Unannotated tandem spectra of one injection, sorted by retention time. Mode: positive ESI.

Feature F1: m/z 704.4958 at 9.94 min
#m/z	Relative intensity
108.0860	29
115.0780	33
117.0929	28
157.1241	42
186.1378	39
209.0790	27
215.1450	67
291.2282	26
337.1678	28
351.2172	26
384.1817	32
401.9323	41
429.2768	26
447.2958	47
539.0159	30
554.3657	47
612.4370	30
635.5220	27
679.9827	26
684.1246	28
687.5461	27
687.6453	26
700.8828	31
701.5311	100
702.0052	29
702.4607	55
702.5386	28
702.8949	26

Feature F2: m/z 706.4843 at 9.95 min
#m/z	Relative intensity
97.0660	3
117.0890	5
123.0809	3
131.1131	3
167.0749	3
229.1396	3
286.9986	3
325.2204	3
363.9036	4
387.2339	5
389.2469	4
428.6895	3
447.2985	4
466.2812	3
506.6567	4
525.3858	3
649.1140	3
662.0251	4
662.3807	3
690.5193	3
698.8373	3
703.4567	5
703.5120	6
703.6216	3
704.0162	3
704.4974	5
706.4845	100

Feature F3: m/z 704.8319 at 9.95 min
#m/z	Relative intensity
115.0726	53
209.0589	51
237.1166	65
244.1666	82
291.7129	55
351.2297	61
405.2041	53
506.3252	57
509.3051	55
525.3453	57
538.1751	67
563.3747	59
568.1200	53
672.5764	76
679.8024	71
685.8205	63
699.4969	100
701.1406	69
701.4851	90
701.5397	69
702.5445	67

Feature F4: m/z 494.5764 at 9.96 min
#m/z	Relative intensity
121.0550	59
145.0641	54
163.0724	57
175.0883	95
177.1155	62
196.8342	49
199.1340	57
200.9745	57
205.0181	57
230.1050	84
232.8557	43
237.0792	46
270.3173	81
273.0072	84
280.8662	65
306.9206	49
307.0076	68
325.0241	62
325.1281	100
326.2005	51
335.1701	57
349.1407	46
361.1820	43
369.7891	73
381.7773	46
406.9955	54
407.2172	43
427.1645	46
487.8115	59
490.8124	43
491.3264	43
491.4983	81
492.1130	43
492.2854	76
492.4373	73
493.0327	46

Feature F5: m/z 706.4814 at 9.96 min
#m/z	Relative intensity
139.1110	3
201.0040	3
203.0524	3
247.8286	4
267.1829	8
274.1956	3
278.2865	3
306.2095	4
312.2100	4
327.1754	4
344.9135	3
363.9183	3
408.7647	4
447.3044	4
476.3610	3
496.3314	4
525.3776	3
675.3706	3
684.3300	4
702.5220	4
704.5069	4
704.8079	5
706.4829	100

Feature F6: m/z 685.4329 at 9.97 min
#m/z	Relative intensity
87.0418	4
117.0875	6
117.9566	4
123.0408	4
135.0043	3
183.0639	4
215.1365	3
258.1653	4
283.1190	7
309.1387	4
315.2009	4
340.2403	4
362.2013	4
367.2802	5
384.1425	4
401.1718	4
517.3162	5
557.2036	4
599.5359	3
625.5637	3
649.4297	4
666.8597	4
681.4661	3
681.7755	4
681.9457	3
682.1229	8
682.9887	5
683.3094	5
683.5490	13
683.7299	3
685.4393	100

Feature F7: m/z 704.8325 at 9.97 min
#m/z	Relative intensity
87.0482	53
181.0833	53
223.0979	83
247.8319	100
251.1564	96
273.1859	55
285.8489	60
313.1998	57
364.2570	62
380.2505	60
389.2520	70
462.8111	89
539.2396	55
548.7985	60
554.3565	60
589.5273	60
591.3705	66
633.7808	70
663.4678	53
674.8430	72
700.0574	74
701.2895	53
702.1655	62
702.4534	68

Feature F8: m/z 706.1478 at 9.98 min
#m/z	Relative intensity
108.0884	4
215.1369	3
244.1674	7
247.8242	4
267.0907	3
267.8456	3
273.1863	3
280.2761	4
283.2674	3
305.8736	5
343.8899	5
351.2136	5
391.1747	3
421.2345	3
434.2549	4
444.8893	4
496.8318	3
530.4719	3
563.4379	4
621.4005	4
633.6959	3
653.4992	5
663.4512	3
700.8053	5
703.3479	3
703.4839	5
703.5464	3
704.4865	7
706.1473	100

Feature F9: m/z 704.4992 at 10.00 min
#m/z	Relative intensity
117.0880	44
157.1013	47
186.1216	50
195.1226	44
235.2116	44
248.1642	56
267.1710	48
311.9906	59
313.1397	50
364.2536	72
389.2518	70
422.9563	61
429.2858	47
438.7870	47
447.3017	100
467.2952	53
525.3456	47
550.3803	50
563.3713	95
572.4642	45
572.5394	44
621.4095	62
621.7061	48
661.4453	45
663.2966	77
701.4673	66
701.5312	48
701.7582	61
702.5271	58

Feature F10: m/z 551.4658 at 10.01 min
#m/z	Relative intensity
137.0565	8
139.0754	3
155.0658	3
161.0952	3
171.0159	2
201.1541	3
223.0578	3
237.1181	4
250.1095	3
296.2937	2
298.3479	3
308.2236	3
335.1799	3
365.1176	3
391.1605	3
400.9431	2
430.4105	3
451.3701	3
467.0085	3
482.9407	2
525.9170	3
534.5352	8
548.3489	3
548.5228	3
549.1629	3
549.3751	8
549.4196	2
551.4637	100

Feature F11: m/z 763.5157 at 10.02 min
#m/z	Relative intensity
97.0767	5
101.0721	100
101.0955	7
102.0717	14
123.1166	7
163.1634	6
197.0802	6
204.1509	6
223.0965	5
233.1788	8
277.1437	6
278.2044	5
283.1583	5
313.1170	7
327.2234	6
411.2046	5
412.9744	6
487.8184	5
495.2650	5
534.3450	6
571.3602	7
663.3257	6
705.8032	5
706.0446	5
706.1533	18
706.2100	7
706.3584	6
706.4851	17
706.8237	12
707.4639	6
711.9852	5
760.4928	6
760.6729	22
760.7190	8
761.5950	6
762.0153	8

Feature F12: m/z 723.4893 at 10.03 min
#m/z	Relative intensity
439.2076	5
495.2658	7
551.3261	8
607.3937	6
608.3934	4
663.4517	15
664.4563	9
685.4352	100
686.4378	30
687.4435	7

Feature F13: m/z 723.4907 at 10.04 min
#m/z	Relative intensity
383.1380	4
439.2051	6
495.2668	7
551.3287	9
607.3905	3
663.4529	20
664.4567	10
685.4357	100
686.4379	28
687.4434	6

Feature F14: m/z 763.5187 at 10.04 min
#m/z	Relative intensity
101.0442	5
101.0700	100
102.0751	11
102.1208	5
151.0225	7
162.9051	5
174.1099	5
177.0711	5
205.0932	6
256.1942	6
271.2087	5
284.8569	5
286.8646	6
291.2182	6
384.4152	8
421.0966	4
429.0513	4
439.2126	4
461.0085	5
466.2968	5
501.4381	5
601.4874	10
664.3208	6
706.1619	11
706.2157	5
706.5054	6
706.8107	10
707.7384	7
707.8119	6
715.0872	6
760.5141	7
760.6141	4
760.6729	6
760.7358	5
761.5350	5
761.6759	8

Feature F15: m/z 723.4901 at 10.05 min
#m/z	Relative intensity
383.1387	5
439.2075	5
495.2661	8
496.2774	3
551.3313	7
607.3881	7
663.4547	25
664.4564	13
685.4371	100
686.4394	38
687.4450	8

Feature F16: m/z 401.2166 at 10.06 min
#m/z	Relative intensity
115.9643	13
117.9602	12
122.1068	4
148.9654	4
149.9822	6
185.9499	4
191.1111	4
204.9747	4
212.9116	5
224.0089	4
252.9337	5
258.0241	3
262.0559	4
273.0370	4
280.0827	8
282.0842	5
291.9954	5
325.1484	12
333.0095	4
343.0266	4
344.6619	4
345.6584	6
346.3177	6
352.6769	43
353.6873	18
354.9928	6
357.1095	4
359.9751	5
368.0045	7
370.0024	6
390.2079	4
390.7147	5
399.0021	7
399.2014	8
399.3091	100

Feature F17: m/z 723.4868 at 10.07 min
#m/z	Relative intensity
439.2042	5
495.2671	8
496.2680	3
551.3306	9
607.3955	5
663.4560	18
664.4565	6
685.4368	100
686.4417	39
687.4393	5

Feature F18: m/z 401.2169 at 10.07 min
#m/z	Relative intensity
117.9592	7
118.9645	4
126.9947	7
149.0569	7
161.9664	6
177.9842	10
200.9976	6
208.0490	5
211.0021	4
213.0136	4
226.0040	5
245.9393	8
246.9200	7
267.9372	5
275.0753	4
278.0882	5
305.0964	5
323.1812	5
342.0129	5
344.6653	9
345.1125	4
352.3928	5
352.6826	11
353.1794	17
353.6752	28
353.9546	4
354.1748	7
354.6747	5
354.9727	7
373.6927	5
376.9742	5
378.0006	6
379.0391	5
382.4019	8
389.6853	4
399.3075	100

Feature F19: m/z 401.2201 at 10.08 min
#m/z	Relative intensity
115.9643	14
118.9737	4
121.9591	7
137.0571	5
149.9868	5
165.0081	4
177.9810	6
185.0838	6
191.1392	4
245.9369	6
278.0800	7
281.1026	4
303.9906	7
317.1349	5
330.2472	5
337.0005	6
337.9854	7
338.9971	5
352.6808	58
353.1792	22
353.6743	5
360.1885	6
360.9842	5
361.6990	4
368.0012	33
375.9748	4
377.0087	9
378.0015	33
379.0002	8
379.9992	5
380.7075	5
387.0140	6
389.7005	7
390.7068	5
399.3110	100
401.2155	9

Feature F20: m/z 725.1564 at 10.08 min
#m/z	Relative intensity
439.2039	4
495.2689	6
551.3295	6
607.3900	3
663.4513	12
664.4586	7
685.4358	100
686.4397	39
687.4426	7

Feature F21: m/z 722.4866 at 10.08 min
#m/z	Relative intensity
383.1407	5
439.2019	15
495.2667	10
496.2652	4
551.3254	9
552.3337	5
607.3863	5
663.4555	24
664.4572	10
665.4612	3
685.4351	100
686.4354	18

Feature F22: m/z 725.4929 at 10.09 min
#m/z	Relative intensity
439.2067	3
495.2671	6
551.3274	4
607.3895	5
663.4548	14
664.4565	9
685.4367	100
686.4382	40
687.4442	9
725.4907	8

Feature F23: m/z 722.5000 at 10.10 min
#m/z	Relative intensity
327.0754	6
383.1483	4
439.2012	10
495.2599	8
551.3247	8
607.4072	3
608.3646	3
663.4538	27
664.4594	17
665.4558	5
685.4366	100
686.4384	23
687.4539	3

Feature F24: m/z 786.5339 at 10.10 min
#m/z	Relative intensity
117.0894	7
123.0605	6
124.0852	100
125.0853	27
127.0867	22
157.1196	5
197.0798	5
212.9652	5
245.0604	6
251.0336	5
252.1598	7
266.1086	7
279.1807	6
351.2214	7
383.1188	5
409.2325	5
440.9717	7
449.1965	5
501.3011	5
569.5072	6
617.3184	5
621.5249	6
629.0184	5
637.9551	6
663.4464	14
664.4566	5
720.6304	5
725.4991	5
759.9917	5
777.1986	6
782.5566	6
782.6108	6
782.8461	8
783.5312	9
783.5829	8
784.2188	7

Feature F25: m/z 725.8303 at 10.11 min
#m/z	Relative intensity
551.3300	5
607.3904	5
663.4469	15
664.4564	9
685.4357	100
686.4420	45
687.4453	9
688.4446	3
725.8231	5

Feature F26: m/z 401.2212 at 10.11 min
#m/z	Relative intensity
74.9374	6
92.9460	4
123.0453	4
127.0511	4
132.9336	5
138.0624	4
148.9607	10
164.9604	7
173.0623	9
179.0687	4
185.9504	6
197.0776	5
213.0145	4
237.1121	5
243.1309	5
262.0493	4
297.1060	5
303.9191	4
311.1463	5
318.9821	6
334.9310	5
343.1659	4
344.2256	5
344.6685	5
352.6720	15
353.1745	8
357.9912	6
359.2691	5
361.1959	5
373.9635	4
383.2291	6
387.9971	5
389.0073	4
390.2320	5
399.2348	4
399.3069	100

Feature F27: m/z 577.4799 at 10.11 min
#m/z	Relative intensity
181.0878	7
209.0968	5
214.0478	4
233.1805	6
233.2219	4
241.1403	5
249.0302	7
260.2075	7
278.8548	7
283.2232	5
335.1929	5
338.2293	5
351.2115	10
361.2369	5
411.1567	5
461.2320	12
494.5682	6
530.4473	6
538.4355	6
574.0479	6
574.3306	7
574.3817	7
574.4449	6
575.2377	5
575.4030	18
577.4793	100

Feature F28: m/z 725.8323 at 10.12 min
#m/z	Relative intensity
439.2073	3
495.2662	4
551.3378	3
663.4622	12
664.4612	6
685.4374	100
686.4379	50
687.4462	12
725.8348	13

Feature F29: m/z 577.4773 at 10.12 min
#m/z	Relative intensity
81.0691	11
101.0579	7
101.0952	8
123.0501	11
124.0872	9
135.0090	11
146.9794	7
175.1279	6
209.1164	6
224.9860	6
227.0232	7
229.0465	8
250.1776	10
283.2266	6
306.1290	7
322.8398	9
330.0642	9
337.1539	11
345.0818	6
359.0315	8
371.0326	6
406.3280	7
438.2040	6
451.2280	11
462.2646	11
489.3398	6
574.7356	7
575.3120	7
575.3548	5
575.4163	33
575.5400	14
577.4801	100

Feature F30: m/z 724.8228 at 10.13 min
#m/z	Relative intensity
327.0779	3
495.2643	6
551.3237	3
663.4562	10
685.4357	100
686.4411	31
687.4356	7
724.8119	3

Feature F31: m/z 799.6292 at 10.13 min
#m/z	Relative intensity
77.9712	7
87.0422	11
99.0810	8
115.0755	10
175.1398	7
255.2309	7
289.0685	8
341.1187	12
367.1175	7
395.2562	9
425.1654	7
428.2587	7
467.8074	7
500.3150	7
525.8441	8
537.3458	8
541.4017	12
543.3894	10
575.8734	11
580.9016	7
585.1488	10
630.9328	7
631.0402	9
631.3857	8
636.3082	7
719.0798	8
793.3740	8
795.5732	10
796.7793	11
796.8272	8
797.0566	24
797.1982	12
797.3167	10
797.4150	12
797.5471	9
799.6245	100

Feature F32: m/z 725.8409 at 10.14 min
#m/z	Relative intensity
495.2624	6
496.2553	3
551.3315	8
607.3976	7
663.4586	5
664.4010	5
664.4642	6
685.4369	100
686.4415	51
687.4371	10
723.5266	4
723.8400	4
725.8330	19

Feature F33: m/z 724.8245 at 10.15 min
#m/z	Relative intensity
185.1133	4
187.1259	3
215.1568	4
264.1841	3
495.2672	5
551.3209	4
607.3954	3
663.4570	15
664.4534	12
666.5081	4
685.3503	6
685.4374	100
686.4399	30
687.4501	8
689.4803	4
706.1543	3
706.4874	3
718.4966	3
721.2860	3
721.5079	5
721.6389	3
722.5707	4
722.8401	4
723.2115	4
724.8240	29

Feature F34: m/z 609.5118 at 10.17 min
#m/z	Relative intensity
115.9645	7
136.0070	6
173.0263	6
183.2106	9
185.1580	6
212.1008	11
217.1405	7
233.2284	6
246.1164	7
252.0947	6
256.0961	6
256.2392	9
274.9225	6
287.7909	6
294.9372	6
307.8447	8
334.1354	10
380.7679	6
427.8142	11
429.1842	9
429.8614	8
439.2202	7
441.2180	7
443.0541	9
443.1524	11
463.2418	9
549.3638	11
564.9817	9
585.3094	6
605.9514	9
606.3884	7
606.4242	12
606.5356	11
607.4043	9
607.4938	18
609.5089	100

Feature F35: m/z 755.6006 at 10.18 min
#m/z	Relative intensity
87.0568	4
117.0893	4
211.0934	4
229.1368	4
233.0775	4
244.1617	4
280.9558	4
383.2074	3
395.0067	6
409.2716	6
441.2362	6
496.8325	6
503.9112	4
517.1851	4
532.7119	5
549.2747	5
584.3942	4
589.4655	6
611.4970	5
622.0174	5
706.8214	6
711.4654	7
734.1238	3
738.6299	5
752.5825	5
752.7581	6
753.0253	6
753.2506	15
753.4033	7
753.5098	27
753.7124	6
753.7619	12
754.0341	8
755.6043	100

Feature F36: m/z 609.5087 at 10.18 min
#m/z	Relative intensity
87.0478	6
139.0613	6
183.2080	6
197.1141	5
217.1113	6
218.1090	5
223.0930	4
227.1428	4
238.1280	5
262.2533	11
263.0904	5
266.9898	6
267.1625	6
280.2615	6
321.1146	7
333.1779	8
342.8941	4
354.0472	5
357.0167	5
364.9836	5
377.9996	10
379.1811	6
420.1971	6
438.9751	10
454.1973	6
473.3396	6
506.3223	5
514.5052	5
548.2932	4
591.0309	5
606.0088	5
606.2572	6
606.4415	4
607.2694	7
607.4302	8
609.5099	100

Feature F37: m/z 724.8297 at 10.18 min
#m/z	Relative intensity
187.1349	5
233.1787	8
271.8369	6
335.0147	5
350.7235	6
379.7403	6
409.2702	5
439.2127	7
448.2978	11
464.9177	5
485.8360	5
486.3298	6
487.3384	6
505.3289	6
551.3416	14
553.4176	7
561.3590	6
608.3909	6
663.4456	8
663.4808	10
664.4454	9
685.4376	100
686.4401	20
706.1351	5
720.9758	5
721.5027	7
722.4949	6
723.1880	5
723.2988	8

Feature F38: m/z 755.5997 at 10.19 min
#m/z	Relative intensity
156.9541	6
227.1450	5
284.2734	6
312.2624	5
315.8983	4
319.1840	5
341.2222	8
364.2480	7
428.2047	6
452.2208	4
453.9950	7
526.9924	5
603.4086	8
623.4056	5
656.4954	4
669.0127	5
671.9703	4
674.4871	6
677.0173	6
693.4680	4
706.4753	4
711.1533	7
730.4588	5
735.1489	8
748.1755	4
751.6390	6
752.2856	4
752.6175	6
753.0251	17
753.2603	30
753.5222	25
753.6539	7
753.7643	11
753.8810	7
754.0118	7
755.6053	100

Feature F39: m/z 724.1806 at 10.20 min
#m/z	Relative intensity
175.1268	9
178.0909	10
193.0935	10
233.0618	13
244.1659	9
264.1811	10
272.1865	10
313.2035	11
331.2183	9
351.2328	10
389.2378	9
438.2818	11
475.8081	9
476.3147	12
495.2890	12
500.0843	11
604.3137	9
604.6947	11
637.4794	11
661.7465	10
685.4379	100
685.7180	12
686.4292	40
687.4402	10
718.1470	11
718.8500	11
720.5233	11
721.0787	10
721.5428	18

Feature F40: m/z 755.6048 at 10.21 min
#m/z	Relative intensity
95.0821	3
117.0921	3
159.1143	3
198.1225	4
209.0806	5
233.1114	4
272.1824	4
383.2690	5
405.2104	6
443.3393	5
466.0392	4
498.9794	4
545.7048	3
554.0486	3
557.3197	3
561.3697	3
583.3936	7
607.3849	3
621.4183	3
641.4426	5
661.5474	5
706.5639	5
727.0202	4
731.4343	5
738.6732	4
751.6422	5
752.6385	8
753.0028	9
753.2757	12
753.3486	4
753.5103	7
753.5589	6
753.6691	5
753.7675	16
754.0355	3
755.6006	100
